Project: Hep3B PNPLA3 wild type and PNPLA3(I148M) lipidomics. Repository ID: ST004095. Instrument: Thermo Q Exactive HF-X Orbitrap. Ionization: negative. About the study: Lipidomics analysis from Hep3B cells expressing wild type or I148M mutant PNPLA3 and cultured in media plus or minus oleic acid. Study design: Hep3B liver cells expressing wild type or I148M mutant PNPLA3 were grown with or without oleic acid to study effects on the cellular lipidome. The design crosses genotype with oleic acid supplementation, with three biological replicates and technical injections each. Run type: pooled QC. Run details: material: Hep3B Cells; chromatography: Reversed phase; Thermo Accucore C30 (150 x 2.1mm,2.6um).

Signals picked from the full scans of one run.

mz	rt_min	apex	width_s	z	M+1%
826.6526	11.03	4.9e5	9	-	-
826.5609	11.06	7.6e7	10	1	50
1558.1055	11.06	2.2e6	10	1	80
845.5359	11.06	1.1e6	18	1	32
894.5479	11.06	1.1e6	10	1	62
776.4614	11.06	9.4e5	18	-	-
776.4782	11.06	6.7e5	17	-	-
1608.1206	11.06	5.1e5	9	1	98
746.5149	11.06	4.5e5	7	-	-
214.4226	11.06	4.1e5	32	-	-
782.8862	11.06	3.7e5	15	-	-
1534.1056	11.07	1.3e6	14	1	88
718.5307	11.07	4.9e5	17	-	-
770.2816	11.07	3.8e5	15	-	-
688.4925	11.10	1.6e7	9	1	40
1584.1216	11.12	1.1e6	12	1	93
855.5851	11.12	1.0e6	11	-	-
920.5647	11.12	4.8e5	11	1	48
852.5762	11.16	2.5e7	12	1	52
734.4973	11.16	6.4e5	9	1	48
860.5458	11.16	6.0e5	9	-	-
834.5294	11.17	2.1e7	9	1	57
861.5499	11.19	1.8e7	7	1	48
787.5501	11.19	7.2e5	12	-	-
840.5536	11.19	6.4e5	7	1	58
1593.0957	11.19	4.1e5	9	1	65
749.5816	11.20	3.6e6	10	1	42
1470.0528	11.20	9.2e5	10	1	104
636.4818	11.20	6.5e5	8	1	43
1546.0836	11.20	4.0e5	10	1	129
738.5085	11.23	1.1e8	8	1	46
568.4944	11.23	1.8e6	7	1	37
806.4959	11.23	1.5e6	7	1	45
1478.0231	11.23	1.1e6	5	1	77
1496.0692	11.25	1.5e6	10	1	95
1504.0376	11.26	1.1e6	6	1	100
802.5607	11.28	6.2e7	31	1	50
760.5138	11.29	1.2e7	13	1	47
912.5695	11.29	1.7e6	13	1	31
878.5918	11.29	1.2e6	16	-	-
1625.0638	11.29	3.9e5	4	1	133
721.5031	11.31	3.3e6	7	1	52
1617.0941	11.31	4.6e5	7	1	98
885.5502	11.32	1.8e8	6	1	53
1522.0838	11.32	1.6e6	10	1	100
953.5369	11.32	1.5e6	6	1	59
1643.1118	11.32	1.3e6	6	1	102
886.0156	11.32	5.0e5	4	-	-
221.3872	11.32	4.1e5	6	-	-
764.5239	11.33	1.5e8	10	1	49
1651.0796	11.33	2.2e6	7	1	109
832.5110	11.33	1.9e6	11	1	48
1530.0532	11.33	1.8e6	8	1	92
1772.1055	11.33	1.0e6	5	1	108
764.1396	11.33	5.5e5	9	1	52
885.0709	11.33	5.0e5	6	1	81
893.2807	11.33	4.9e5	5	-	-
877.9207	11.33	4.9e5	6	-	-
770.7216	11.33	4.6e5	10	-	-
758.4010	11.33	4.6e5	10	-	-
231.9313	11.35	2.4e6	8	-	-
214.4197	11.35	6.2e5	16	-	-
1524.0926	11.36	8.9e5	10	-	-
764.5896	11.36	6.9e5	9	-	-
848.5444	11.36	4.9e5	14	-	-
1669.1269	11.36	3.7e5	8	-	-
747.5189	11.38	2.9e7	9	1	45
1548.0974	11.38	4.5e5	17	1	75
911.5657	11.39	3.0e6	13	-	-
786.5294	11.41	9.5e6	11	1	50
871.5516	11.42	5.3e5	34	1	32
790.5388	11.44	1.1e7	9	1	50
870.5481	11.47	9.1e5	37	-	-
714.5083	11.48	2.6e7	9	1	45
828.5762	11.48	2.4e7	15	1	51
782.4957	11.48	6.7e5	9	1	43
717.5192	11.48	5.0e5	10	-	-
814.5595	11.48	3.7e5	13	1	48
761.5796	11.51	1.4e6	13	1	52
861.5499	11.52	1.6e6	8	1	46
773.5342	11.55	1.1e7	8	1	50
810.5294	11.57	2.6e7	10	1	50
740.5242	11.58	4.2e7	9	1	47
808.5115	11.58	1.2e6	8	1	42
746.5135	11.61	3.3e6	7	-	-
864.5767	11.63	4.2e5	12	-	-
836.5446	11.64	8.3e6	9	1	52
726.5083	11.64	4.5e5	8	1	47
772.5291	11.66	1.3e6	10	-	-
797.5358	11.67	1.5e6	8	1	48
764.5470	11.70	5.6e6	10	1	45
752.5239	11.71	1.8e6	10	1	46
873.5501	11.71	8.3e5	7	1	48
825.5482	11.71	3.8e5	16	-	-
865.5916	11.73	1.2e6	13	1	54
797.6046	11.74	3.9e7	12	1	47
796.5986	11.76	2.6e6	12	-	-
878.5917	11.76	1.5e6	14	1	52
737.5833	11.76	9.7e5	12	1	41
824.5452	11.76	6.9e5	15	-	-
790.5621	11.80	2.3e7	15	1	44
852.5762	11.80	5.2e6	15	1	53
1096.6997	11.80	7.1e5	7	1	52
896.5635	11.80	6.4e5	13	-	-
582.5102	11.80	4.0e5	7	1	36
858.5496	11.81	6.0e5	14	1	54
709.5522	11.84	3.7e6	7	1	39
740.5242	11.89	1.3e7	10	1	45
854.5913	11.89	6.7e6	20	1	53
775.5502	11.89	2.9e6	10	-	-
801.5656	11.90	2.4e6	10	-	-
764.5236	11.93	3.1e7	9	1	48
702.5083	11.93	3.8e6	10	1	43
887.5657	11.94	1.1e7	7	1	52
832.5110	11.94	9.0e5	9	1	53
816.5767	11.97	7.4e6	21	1	52
911.5656	11.97	1.1e6	7	1	64
766.5384	11.99	1.8e7	10	1	44
841.5797	11.99	6.2e5	17	-	-
728.5241	12.03	6.8e6	10	1	48
722.5135	12.03	2.3e6	8	1	45
840.5761	12.03	1.2e6	16	-	-
582.5103	12.09	3.5e7	8	1	39
650.4979	12.09	1.8e7	8	1	40
778.5386	12.09	3.0e6	10	1	52
536.5046	12.09	3.0e6	7	1	33
572.4815	12.09	1.4e6	8	1	35
599.5005	12.09	1.4e6	8	1	35
820.5112	12.09	6.0e5	6	1	48
668.5476	12.09	3.7e5	8	1	44
752.5240	12.10	1.5e7	7	1	45
748.5293	12.12	2.8e6	10	1	49
899.5659	12.18	1.2e6	6	1	49
812.5452	12.19	9.8e6	11	1	49
836.5443	12.19	1.8e6	11	1	53
774.5292	12.19	1.5e6	14	1	49
813.5972	12.21	1.6e6	32	1	53
761.5355	12.26	4.2e5	13	-	-
248.9602	12.28	3.3e6	15	1	5
793.6288	12.28	7.1e5	34	1	48
842.5933	12.31	1.1e6	17	-	-
754.5396	12.32	8.8e5	8	1	42
687.4972	12.35	6.7e5	12	1	45
838.5973	12.35	4.8e5	11	1	49
676.5135	12.37	1.3e6	7	1	39
904.6073	12.38	1.3e6	7	1	63
843.5932	12.38	9.0e5	12	1	42
713.5130	12.38	5.4e5	11	-	-
775.5978	12.40	1.4e7	8	1	46
878.5918	12.40	6.5e6	6	1	54
913.5812	12.40	2.2e6	6	1	59
608.5260	12.40	1.9e6	7	1	40
715.5748	12.40	7.3e5	8	1	43
880.6065	12.43	4.9e6	8	1	51
740.5241	12.43	3.9e6	8	1	48
846.5485	12.43	2.3e6	6	1	47
778.5609	12.44	1.0e8	7	1	47
1512.1199	12.44	1.1e6	5	1	83
718.5397	12.46	2.6e6	7	1	40
793.5568	12.46	2.0e6	16	-	-
887.5654	12.47	5.6e6	7	1	58
1538.1363	12.47	4.8e6	7	1	80
906.6225	12.47	1.1e6	9	1	58
804.4363	12.47	3.7e5	3	-	-
804.6469	12.48	2.2e6	13	-	-
816.5538	12.50	5.2e6	7	1	52
805.1417	12.50	4.8e5	11	-	-
872.5632	12.51	4.9e6	16	1	54
821.5678	12.51	5.6e5	16	-	-
201.3946	12.51	3.7e5	15	-	-
804.5765	12.53	3.3e8	13	1	49
1564.1522	12.53	1.3e7	9	1	91
797.9701	12.53	1.0e6	9	-	-
805.6484	12.53	9.5e5	13	-	-
804.1796	12.53	6.1e5	9	2	136
201.1495	12.53	5.7e5	13	-	-
798.9613	12.53	5.2e5	10	-	-
1550.1163	12.54	1.8e6	7	1	101
804.1607	12.54	1.1e6	10	3	199
811.2653	12.54	1.1e6	9	-	-
746.5600	12.54	9.0e5	10	1	34
805.0182	12.54	7.3e5	10	-	-
201.1434	12.54	5.7e5	16	-	-
1632.1393	12.54	5.6e5	10	1	93
812.2815	12.54	5.1e5	10	-	-
805.1648	12.54	4.7e5	14	-	-
790.5398	12.56	4.2e7	8	1	52
804.9918	12.56	1.2e6	14	1	49
214.4195	12.56	6.4e5	18	-	-
858.5280	12.56	4.8e5	8	-	-
934.5358	12.57	7.1e5	15	1	45
794.5505	12.57	6.5e5	12	-	-
1576.1326	12.57	5.6e5	9	1	77
772.5941	12.60	4.7e5	4	1	58
1590.1674	12.63	6.4e6	10	1	83
690.5078	12.63	1.9e6	8	1	38
937.6112	12.63	6.0e5	7	1	58
837.6075	12.64	5.2e5	16	-	-
960.5504	12.64	5.0e5	10	-	-
823.6640	12.64	5.0e5	12	-	-
838.5605	12.66	1.4e6	10	1	59
830.5921	12.67	1.7e8	15	1	50
770.5710	12.67	3.2e6	14	1	47
1616.1831	12.67	2.7e6	11	1	112
889.5815	12.67	1.1e6	8	1	59
1658.1549	12.67	3.7e5	12	-	-
898.5795	12.69	3.2e6	13	1	50
818.5707	12.69	2.2e6	8	1	51
801.6136	12.69	1.3e6	10	1	43
748.5283	12.69	4.3e5	11	-	-
1476.0993	12.70	1.1e6	11	1	112
863.5657	12.71	4.8e6	7	1	55
584.5263	12.71	5.0e5	7	1	51
716.5240	12.73	7.1e7	9	1	43
792.5785	12.73	4.0e5	4	-	-
1502.1160	12.74	2.7e6	12	1	98
784.5120	12.74	1.3e6	9	1	56
812.5427	12.74	9.8e5	16	1	41
1434.0542	12.74	4.1e5	7	1	93
882.6120	12.76	4.4e5	18	-	-
1460.0704	12.80	9.6e5	10	1	105
901.5805	12.80	6.6e5	6	1	52
1528.1313	12.82	3.4e6	9	1	82
742.5398	12.83	2.1e8	9	1	45
1486.0846	12.83	3.3e6	6	1	108
748.4672	12.83	6.7e5	5	-	-
736.6819	12.83	6.6e5	4	-	-
810.5272	12.84	4.2e6	9	1	44
1531.1418	12.84	5.2e5	8	-	-
872.4985	12.86	6.0e5	10	1	62
762.5296	12.87	7.5e5	9	1	60
743.4817	12.87	3.7e5	6	-	-
792.5542	12.89	1.8e7	7	1	48
854.5917	12.89	1.1e7	16	1	56
1510.0845	12.89	2.3e6	7	1	89
1027.8657	12.90	4.6e6	9	1	69
581.5266	12.90	6.3e5	19	1	42
214.4182	12.90	4.7e5	11	-	-
814.5604	12.92	1.6e6	23	1	44
1095.8526	12.92	8.0e5	8	1	74
1561.1043	12.92	5.9e5	10	1	53
1552.1311	12.93	1.8e6	10	1	90
760.3947	12.93	8.0e5	7	-	-
902.5159	12.93	4.2e5	12	1	67
1526.1161	12.94	1.3e6	8	1	89
889.5824	12.94	9.6e5	10	1	57
772.7591	12.94	8.2e5	7	-	-
766.5396	12.96	2.9e8	8	1	48
1534.0843	12.96	7.3e6	6	1	97
834.5272	12.96	5.8e6	10	1	53
749.5336	12.96	1.3e6	7	1	41
1007.8985	12.96	1.2e6	8	1	68
1556.0773	12.96	1.0e6	8	1	95
896.4971	12.96	9.7e5	10	1	57
1576.1307	12.96	5.6e5	9	1	78
880.5262	12.96	4.7e5	9	1	72
773.7747	12.96	3.7e5	6	-	-
761.3863	12.96	3.7e5	8	-	-
788.5449	12.97	1.7e7	13	1	47
596.5259	12.97	7.9e5	7	1	40
214.4155	12.97	4.8e5	6	-	-
725.6421	12.99	8.2e5	28	-	-
818.5667	12.99	7.9e5	6	1	56
766.6926	12.99	4.0e5	5	-	-
913.5816	13.00	4.3e5	7	-	-
584.5256	13.02	6.7e5	5	1	33
1560.1009	13.02	5.5e5	10	-	-
915.5951	13.02	4.0e5	10	1	60
860.5419	13.05	5.0e5	7	1	55
775.5501	13.06	3.5e6	12	1	56
777.6111	13.11	3.8e5	12	1	45
856.6062	13.12	3.3e6	62	-	-
742.5400	13.19	3.3e7	9	1	46
730.5399	13.19	1.4e6	11	-	-
811.5307	13.21	8.5e5	10	-	-
889.5815	13.30	5.0e6	6	1	55
797.6035	13.30	1.1e6	22	1	45
813.5975	13.31	1.7e6	19	1	54
793.6293	13.31	7.2e5	15	1	46
754.5395	13.33	1.3e6	8	1	53
1277.8095	13.33	5.6e5	6	1	69
774.5449	13.34	2.6e6	7	1	53
780.5559	13.42	8.8e5	9	1	51
789.6133	13.42	4.5e5	15	1	46
792.5783	13.48	1.4e6	10	1	48
1124.7311	13.48	6.2e5	7	1	70
756.5554	13.55	2.8e6	11	1	46
794.5704	13.55	1.8e6	13	1	45
792.5569	13.57	3.1e6	7	1	52
700.5290	13.58	8.2e5	10	1	45
768.5554	13.60	1.9e7	8	1	50
730.5399	13.60	5.8e6	10	1	46
836.5426	13.61	1.1e6	8	1	49
1176.7623	13.61	5.5e5	7	1	69
818.5931	13.63	6.5e6	24	1	49
844.6077	13.63	2.1e6	20	1	54
857.6107	13.63	1.7e6	54	1	31
788.5825	13.63	4.1e5	21	1	41
882.6232	13.64	9.8e5	22	1	48
886.5807	13.64	3.8e5	23	1	48
726.5451	13.66	5.7e5	11	1	47
792.5775	13.67	6.4e5	14	1	44
820.5968	13.73	1.2e6	20	1	39
750.5450	13.76	3.3e6	8	1	49
888.6247	13.78	6.0e5	7	1	57
780.5555	13.81	2.6e6	7	1	50
1150.7469	13.82	6.3e5	7	1	64
610.5417	13.84	4.2e6	7	1	41
678.5293	13.84	3.3e6	7	1	42
776.5603	13.84	5.3e5	7	1	51
1235.7992	13.94	4.6e5	6	1	67
226.9781	13.98	5.3e5	25	1	7
248.9602	13.99	5.0e6	61	-	-
791.6001	13.99	4.7e5	25	-	-
794.5711	14.05	7.4e6	7	1	49
862.5588	14.05	4.6e5	7	1	53
790.5970	14.07	9.8e5	26	-	-
844.5836	14.08	1.1e6	5	1	53
891.5967	14.10	4.5e5	7	1	64
768.5555	14.11	1.3e7	7	1	48
836.5425	14.11	8.3e5	7	1	53
704.5449	14.16	1.1e6	6	1	48
636.5574	14.17	1.4e6	7	1	44
844.6075	14.17	3.9e5	9	1	44
829.6446	14.20	3.0e6	12	1	55
756.5550	14.22	7.4e5	9	1	42
818.5731	14.25	4.7e5	5	1	55
820.5866	14.26	4.4e6	7	1	46
803.6289	14.26	4.1e6	20	1	50
800.6267	14.28	6.6e5	6	1	52
908.6390	14.29	3.7e5	27	1	61
718.5396	14.31	2.1e6	8	1	47
838.5582	14.32	1.2e6	8	1	49
770.5708	14.34	2.5e7	8	1	47
806.5921	14.34	9.2e6	16	1	48
888.6240	14.34	6.3e5	7	1	62
874.5788	14.34	5.1e5	13	1	45
858.6232	14.35	1.6e7	18	1	52
855.6599	14.35	7.4e6	15	1	54
926.6104	14.35	7.2e5	22	1	76
1558.1773	14.37	4.7e5	9	1	75
923.6467	14.38	4.0e5	19	1	78
744.5555	14.41	6.6e7	9	1	47
1532.1620	14.41	6.4e5	9	1	91
852.6577	14.41	5.8e5	7	1	46
1490.1159	14.41	5.8e5	6	1	93
874.5131	14.41	5.1e5	7	1	52
880.5306	14.41	4.7e5	10	1	58
832.6080	14.42	3.1e7	27	1	51
812.5428	14.42	2.9e6	9	1	49
609.5576	14.42	1.0e6	19	1	40
842.5918	14.44	1.0e6	25	1	55
817.5804	14.44	3.6e5	31	-	-
820.5867	14.46	5.0e6	8	1	47
1381.8565	14.46	1.4e6	7	1	70
782.5710	14.47	8.7e5	8	1	48
1194.7728	14.50	1.2e6	7	1	64
900.5951	14.51	1.6e6	29	1	52
846.6007	14.55	4.3e5	8	1	57
816.5764	14.60	7.3e5	32	-	-
677.5452	14.60	6.4e5	20	-	-
794.5712	14.63	4.2e6	8	1	54
826.6415	14.63	5.4e5	8	1	55
829.6448	14.65	3.8e6	17	1	52
1355.8412	14.68	8.6e5	6	1	74
793.6294	14.68	6.8e5	37	-	-
1178.7783	14.87	4.9e6	7	1	69
1246.7651	14.87	5.2e5	7	1	80
770.5712	14.96	3.1e6	8	1	46
843.6602	15.01	2.1e6	17	1	54
802.5766	15.01	1.1e6	7	1	54
1279.8254	15.07	5.3e5	6	1	76
467.4469	15.08	5.3e5	12	1	34
1152.7627	15.10	3.0e6	7	1	69
639.5208	15.10	2.0e6	6	1	40
293.1759	15.10	6.1e5	13	-	-
481.4627	15.10	5.1e5	11	1	34
1220.7497	15.10	4.3e5	6	1	60
725.6420	15.11	6.2e5	14	-	-
248.9602	15.14	1.8e7	12	1	5
665.5367	15.14	5.7e6	5	1	42
745.6106	15.14	2.3e6	12	1	52
729.6157	15.14	1.3e6	12	1	49
316.9478	15.14	5.1e5	9	-	-
1027.8662	15.14	4.4e5	11	-	-
310.9310	15.14	3.9e5	9	-	-
384.9353	15.16	7.5e5	12	1	8
709.5441	15.16	5.2e5	6	1	43
689.5365	15.17	5.5e5	5	1	41
796.5869	15.20	7.3e5	9	-	-
758.5709	15.22	5.7e5	16	1	47
822.6027	15.25	7.9e5	7	1	56
728.5608	15.25	5.3e5	8	1	43
870.6687	15.27	8.4e5	6	1	51
817.6453	15.34	9.3e5	21	1	49
846.6236	15.38	3.8e5	30	1	53
778.5765	15.41	1.9e6	8	1	50
1178.7785	15.41	8.4e5	7	1	68
732.5767	15.44	2.5e6	6	1	49
664.5891	15.44	1.9e6	7	1	47
